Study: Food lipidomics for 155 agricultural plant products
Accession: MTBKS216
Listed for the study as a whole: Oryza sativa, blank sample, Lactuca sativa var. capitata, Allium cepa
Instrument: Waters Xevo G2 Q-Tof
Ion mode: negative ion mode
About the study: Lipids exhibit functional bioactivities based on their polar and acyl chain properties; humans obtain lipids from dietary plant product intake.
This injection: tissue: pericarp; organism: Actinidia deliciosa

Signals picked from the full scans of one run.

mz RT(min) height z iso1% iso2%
123.055 8.36 1.7e2 - - -
139.010 8.36 1.1e2 - - -
191.022 8.36 3.2e2 - - -
195.806 8.36 3.0e2 - - -
223.840 8.37 1.8e2 - - -
116.926 8.37 1.6e2 - - -
756.445 8.37 1.4e2 - - -
111.007 8.37 5.3e2 - - -
146.966 8.37 3.8e2 - - -
741.705 8.37 3.1e2 - - -
243.899 8.38 1.6e2 - - -
697.466 8.38 5.4e2 - - -
199.805 8.38 2.5e2 - - -
697.482 8.38 2.7e2 - - -
695.464 8.38 2.1e2 - - -
670.463 8.38 1.6e2 - - -
101.933 8.39 1.8e2 - - -
119.947 8.39 1.3e2 - - -
144.877 8.39 4.0e2 - - -
106.037 8.39 1.9e2 - - -
255.818 8.39 1.4e2 - - -
133.016 8.40 3.8e2 - - -
219.841 8.40 2.0e2 - - -
673.483 8.40 1.4e2 - - -
671.467 8.40 5.1e2 - - -
123.053 8.40 2.3e2 - - -
201.956 8.40 2.0e2 - - -
182.839 8.41 2.2e2 - - -
124.046 8.41 1.7e2 - - -
699.483 8.41 1.5e2 - - -
123.057 8.42 2.0e2 - - -
121.037 8.42 1.5e2 - - -
812.751 8.42 1.4e2 - - -
136.052 8.42 1.0e2 - - -
255.825 8.43 1.7e2 - - -
996.830 8.43 2.7e2 - - -
219.846 8.43 2.3e2 - - -
673.466 8.43 1.0e2 - - -
144.881 8.44 4.2e2 - - -
195.809 8.44 2.2e2 - - -
191.016 8.45 3.5e2 - - -
257.818 8.45 2.0e2 - - -
191.024 8.45 3.2e2 - - -
111.005 8.45 3.0e2 - - -
195.815 8.45 2.9e2 - - -
734.702 8.46 2.6e2 - - -
812.769 8.47 2.0e2 - - -
257.824 8.47 1.3e2 - - -
182.840 8.47 1.2e2 - - -
501.935 8.47 4.8e2 - - -
159.978 8.47 2.1e2 - - -
318.718 8.47 1.2e2 - - -
111.003 8.48 1.4e2 - - -
671.459 8.48 3.2e2 - - -
811.748 8.48 4.8e2 - - -
734.711 8.48 2.1e2 - - -
144.877 8.49 2.9e2 - - -
191.019 8.49 2.7e2 - - -
430.627 8.49 2.2e2 - - -
146.964 8.50 4.5e2 - - -
119.024 8.50 1.4e2 - - -
693.453 8.51 3.3e2 - - -
160.889 8.51 1.3e2 - - -
288.748 8.51 1.2e2 - - -
144.881 8.51 3.8e2 - - -
671.455 8.51 2.6e2 - - -
139.004 8.51 1.4e2 - - -
107.023 8.52 1.6e2 - - -
904.775 8.52 1.5e2 - - -
300.203 8.52 1.5e2 - - -
185.907 8.52 1.0e2 - - -
903.784 8.52 4.3e2 - - -
219.844 8.52 3.7e2 - - -
195.808 8.53 2.9e2 - - -
146.878 8.53 2.6e2 - - -
106.042 8.53 2.5e2 - - -
133.017 8.53 2.0e2 - - -
130.041 8.54 1.8e2 - - -
148.051 8.54 2.0e2 - - -
140.028 8.54 2.0e2 - - -
109.036 8.55 3.5e2 - - -
897.823 8.55 3.5e2 - - -
182.838 8.55 1.5e2 - - -
221.850 8.55 1.0e2 - - -
197.806 8.56 4.3e2 - - -
671.467 8.56 3.2e2 - - -
734.711 8.56 1.3e2 - - -
106.038 8.56 1.2e2 - - -
322.714 8.56 5.0e2 - - -
918.800 8.56 4.6e2 1 25 -
697.481 8.56 2.2e2 - - -
199.805 8.57 2.1e2 - - -
111.004 8.57 1.7e2 - - -
226.898 8.57 1.4e2 - - -
133.013 8.57 3.2e2 - - -
904.780 8.57 1.4e2 - - -
130.042 8.58 1.4e2 - - -
159.976 8.58 4.2e2 - - -
187.942 8.58 2.5e2 - - -
693.441 8.59 3.5e2 - - -
146.876 8.59 1.1e2 - - -
144.882 8.59 3.1e2 - - -
695.464 8.59 3.1e2 - - -
219.848 8.59 2.6e2 - - -
123.052 8.59 2.5e2 - - -
919.784 8.59 1.8e2 - - -
753.717 8.60 2.4e2 - - -
1054.839 8.61 3.7e2 - - -
221.845 8.61 3.2e2 - - -
754.721 8.61 2.0e2 - - -
695.475 8.61 3.4e2 - - -
134.037 8.61 2.3e2 - - -
917.789 8.61 5.2e2 - - -
115.921 8.61 1.5e2 - - -
142.882 8.62 3.8e2 - - -
146.967 8.62 2.3e2 - - -
199.801 8.62 2.3e2 - - -
1053.858 8.63 2.5e2 - - -
197.810 8.63 2.2e2 - - -
318.718 8.63 3.0e2 - - -
324.710 8.63 2.3e2 - - -
107.025 8.63 1.9e2 - - -
929.789 8.64 1.2e2 - - -
671.453 8.65 3.9e2 - - -
219.843 8.65 3.9e2 - - -
322.712 8.66 3.2e2 - - -
691.434 8.66 2.0e2 - - -
130.042 8.66 2.1e2 - - -
255.825 8.66 1.8e2 - - -
300.203 8.66 1.2e2 - - -
191.022 8.67 5.0e2 - - -
146.963 8.67 3.9e2 - - -
199.809 8.67 1.7e2 - - -
261.895 8.67 1.5e2 - - -
111.008 8.67 1.4e2 - - -
695.464 8.68 3.7e2 - - -
693.451 8.69 3.8e2 - - -
671.457 8.70 2.9e2 - - -
142.879 8.70 1.9e2 - - -
169.877 8.70 1.4e2 - - -
109.039 8.70 5.4e2 - - -
195.812 8.70 4.3e2 - - -
221.839 8.70 3.3e2 - - -
134.893 8.70 1.3e2 - - -
144.883 8.71 2.2e2 - - -
691.435 8.72 4.7e2 - - -
320.718 8.72 3.6e2 - - -
199.802 8.72 3.1e2 - - -
101.935 8.72 2.0e2 - - -
319.225 8.73 1.5e2 - - -
121.040 8.73 3.2e2 - - -
159.974 8.73 3.2e2 - - -
669.450 8.74 3.8e2 - - -
947.815 8.75 4.9e2 - - -
120.055 8.75 1.2e2 - - -
261.893 8.75 1.6e2 - - -
673.476 8.76 1.1e2 - - -
949.815 8.76 2.8e2 - - -
320.713 8.77 5.1e2 - - -
139.007 8.77 2.4e2 - - -
185.914 8.77 2.0e2 - - -
107.024 8.77 1.5e2 - - -
111.011 8.77 1.3e2 - - -
293.177 8.77 1.2e2 - - -
144.879 8.77 4.0e2 - - -
195.809 8.78 3.3e2 - - -
671.462 8.78 2.9e2 - - -
697.481 8.78 2.8e2 - - -
255.826 8.78 1.6e2 - - -
691.436 8.78 3.7e2 - - -
300.204 8.78 2.2e2 - - -
695.471 8.79 2.7e2 - - -
324.716 8.79 1.4e2 - - -
191.020 8.80 3.8e2 - - -
769.720 8.80 1.7e2 - - -
257.821 8.80 1.6e2 - - -
146.965 8.80 3.6e2 - - -
221.844 8.80 3.4e2 - - -
159.981 8.81 2.5e2 - - -
138.023 8.81 1.2e2 - - -
157.930 8.82 1.0e2 - - -
669.447 8.82 3.6e2 - - -
125.035 8.82 1.2e2 - - -
377.270 8.82 2.3e2 - - -
199.807 8.83 3.4e2 - - -
697.497 8.83 2.1e2 - - -
119.948 8.83 1.7e2 - - -
160.846 8.83 1.3e2 - - -
693.450 8.83 3.8e2 - - -
430.625 8.83 1.7e2 - - -
144.922 8.84 2.2e2 - - -
243.951 8.84 2.1e2 - - -
101.932 8.84 1.4e2 - - -
133.015 8.85 2.5e2 - - -
122.035 8.85 2.9e2 - - -
159.977 8.85 2.3e2 - - -
121.042 8.85 1.9e2 - - -
123.056 8.85 1.4e2 - - -
102.931 8.85 2.5e2 - - -
136.050 8.85 1.9e2 - - -
106.041 8.86 3.6e2 - - -
199.804 8.86 2.7e2 - - -
144.880 8.87 4.8e2 - - -
146.966 8.87 2.7e2 - - -
839.770 8.87 1.8e2 - - -
344.190 8.88 1.7e2 - - -
243.898 8.88 1.5e2 - - -
669.453 8.88 3.3e2 - - -
320.715 8.88 2.8e2 - - -
134.032 8.88 1.4e2 - - -
840.789 8.88 3.1e2 - - -
142.872 8.88 2.8e2 - - -
133.039 8.88 1.5e2 - - -
221.844 8.89 2.7e2 - - -
300.204 8.89 1.2e2 - - -
324.711 8.89 2.0e2 - - -
199.811 8.89 1.2e2 - - -
219.844 8.90 3.2e2 - - -
162.892 8.90 1.6e2 - - -
106.040 8.90 1.2e2 - - -
257.824 8.90 1.2e2 - - -
142.882 8.90 3.4e2 - - -
839.795 8.90 2.9e2 - - -
111.009 8.90 2.2e2 - - -
123.053 8.90 2.2e2 - - -
144.883 8.90 3.9e2 - - -
691.443 8.91 1.3e2 - - -
245.951 8.91 1.2e2 - - -
115.004 8.92 3.0e2 - - -
121.040 8.92 1.7e2 - - -
693.449 8.93 3.3e2 - - -
669.436 8.93 2.3e2 - - -
137.032 8.93 1.5e2 - - -
177.911 8.93 1.3e2 - - -
142.879 8.93 4.2e2 - - -
221.850 8.93 2.4e2 - - -
299.202 8.94 5.7e2 - - -
136.053 8.94 2.7e2 - - -
344.190 8.94 1.9e2 - - -
187.939 8.94 1.2e2 - - -
160.844 8.94 1.1e2 - - -
671.461 8.94 3.5e2 - - -
142.884 8.95 2.1e2 - - -
756.454 8.95 2.0e2 - - -
101.936 8.95 3.2e2 - - -
231.935 8.95 2.2e2 - - -
219.842 8.95 4.5e2 - - -
243.900 8.96 4.5e2 - - -
138.019 8.96 1.7e2 - - -
159.979 8.96 1.4e2 - - -
669.448 8.97 4.5e2 - - -
124.051 8.97 2.2e2 - - -
146.963 8.98 3.2e2 - - -
133.014 8.98 3.1e2 - - -
159.975 8.98 2.6e2 - - -
697.475 8.98 2.5e2 - - -
123.057 8.98 1.6e2 - - -
186.933 8.98 1.9e2 - - -
123.054 8.98 1.5e2 - - -
1005.837 8.98 1.4e2 - - -
157.930 8.98 1.3e2 - - -
669.456 8.98 3.6e2 - - -
945.823 8.99 2.4e2 - - -
134.038 9.00 1.3e2 - - -
197.808 9.00 5.2e2 - - -
320.715 9.00 3.4e2 - - -
695.463 9.00 2.9e2 - - -
221.844 9.00 1.6e2 - - -
130.040 9.01 1.5e2 - - -
111.007 9.01 2.4e2 - - -
1005.817 9.01 1.8e2 - - -
162.840 9.02 3.5e2 - - -
133.016 9.02 2.9e2 - - -
161.045 9.02 1.7e2 - - -
696.458 9.02 1.2e2 - - -
322.709 9.03 4.6e2 - - -
106.041 9.03 3.5e2 - - -
697.468 9.03 2.9e2 - - -
255.820 9.04 2.9e2 - - -
693.446 9.04 2.4e2 - - -
1082.892 9.04 2.0e2 - - -
146.880 9.04 2.0e2 - - -
142.886 9.04 1.6e2 - - -
261.892 9.04 3.1e2 - - -
197.811 9.04 3.0e2 - - -
182.836 9.04 2.3e2 - - -
195.812 9.05 5.6e2 - - -
320.712 9.05 2.6e2 - - -
191.019 9.05 5.4e2 - - -
781.745 9.06 3.2e2 - - -
101.935 9.06 2.6e2 - - -
669.452 9.06 1.9e2 - - -
200.859 9.06 1.9e2 - - -
146.967 9.06 3.6e2 - - -
148.051 9.06 1.8e2 - - -
672.473 9.06 1.3e2 - - -
199.803 9.07 2.4e2 - - -
107.025 9.07 1.1e2 - - -
783.769 9.07 1.5e2 - - -
133.015 9.08 2.5e2 - - -
671.465 9.09 4.8e2 - - -
243.954 9.09 2.1e2 - - -
243.899 9.09 2.0e2 - - -
124.053 9.09 1.9e2 - - -
144.883 9.10 4.5e2 - - -
691.437 9.10 1.9e2 - - -
189.859 9.10 1.5e2 - - -
137.035 9.11 3.6e2 - - -
255.824 9.11 1.8e2 - - -
134.035 9.11 1.8e2 - - -
107.023 9.12 1.5e2 - - -
695.469 9.12 4.2e2 - - -
221.846 9.12 2.5e2 - - -
187.938 9.12 2.3e2 - - -
142.883 9.12 2.0e2 - - -
101.933 9.12 1.4e2 - - -
146.966 9.13 3.3e2 - - -
106.040 9.13 2.8e2 - - -
133.011 9.13 1.6e2 - - -
672.473 9.14 1.3e2 - - -
200.861 9.14 3.2e2 - - -
976.840 9.14 3.2e2 - - -
199.806 9.14 1.9e2 - - -
111.004 9.14 1.8e2 - - -
162.891 9.15 1.5e2 - - -
986.817 9.15 1.1e2 - - -
697.481 9.16 2.4e2 - - -
106.043 9.16 1.4e2 - - -
255.821 9.17 2.0e2 - - -
110.035 9.17 1.4e2 - - -
299.201 9.17 5.7e2 - - -
199.806 9.18 5.5e2 - - -
960.830 9.18 2.4e2 - - -
485.272 9.18 1.5e2 - - -
669.444 9.19 3.4e2 - - -
219.848 9.19 3.0e2 - - -
320.717 9.19 2.6e2 - - -
197.809 9.19 3.3e2 - - -
127.052 9.20 1.8e2 - - -
257.823 9.20 1.1e2 - - -
695.459 9.20 2.9e2 - - -
123.058 9.20 1.5e2 - - -
977.835 9.21 3.6e2 - - -
974.810 9.21 3.4e2 - - -
221.839 9.22 1.7e2 - - -
136.058 9.22 1.4e2 - - -
671.464 9.22 2.8e2 - - -
144.880 9.22 2.3e2 - - -
182.838 9.22 1.8e2 - - -
192.023 9.22 1.3e2 - - -
324.714 9.23 1.8e2 - - -
146.965 9.24 3.9e2 - - -
142.885 9.24 2.3e2 - - -
199.805 9.24 1.2e2 - - -
144.884 9.24 3.0e2 - - -
115.000 9.24 2.7e2 - - -
121.040 9.24 2.3e2 - - -
299.198 9.25 4.6e2 - - -
201.958 9.25 1.4e2 - - -
191.020 9.25 4.7e2 - - -
197.815 9.25 3.2e2 - - -
144.880 9.25 3.0e2 - - -
139.053 9.25 1.2e2 - - -
101.934 9.26 2.1e2 - - -
243.898 9.26 1.1e2 - - -
695.473 9.26 3.9e2 - - -
697.484 9.26 2.2e2 - - -
124.051 9.26 1.7e2 - - -
146.968 9.27 4.1e2 - - -
157.929 9.27 2.0e2 - - -
139.009 9.27 1.9e2 - - -
322.715 9.27 5.1e2 - - -
672.466 9.27 2.5e2 - - -
219.848 9.27 1.8e2 - - -
245.950 9.27 1.7e2 - - -
106.040 9.28 1.8e2 - - -
195.810 9.28 3.5e2 - - -
137.035 9.28 2.9e2 - - -
182.838 9.28 1.6e2 - - -
137.031 9.29 1.1e2 - - -
320.715 9.29 3.6e2 - - -
975.815 9.29 2.9e2 - - -
699.492 9.29 1.7e2 - - -
167.876 9.29 1.5e2 - - -
123.055 9.29 1.8e2 - - -
197.809 9.30 2.6e2 - - -
142.886 9.30 2.2e2 - - -
134.035 9.30 2.0e2 - - -
187.941 9.30 1.7e2 - - -
102.933 9.30 1.2e2 - - -
324.715 9.30 2.3e2 - - -
162.842 9.30 1.1e2 - - -
197.805 9.32 3.2e2 - - -
199.802 9.32 3.4e2 - - -
142.881 9.32 2.0e2 - - -
160.841 9.33 1.6e2 - - -
133.015 9.33 2.2e2 - - -
697.488 9.33 2.0e2 - - -
157.931 9.33 1.6e2 - - -
162.890 9.34 1.2e2 - - -
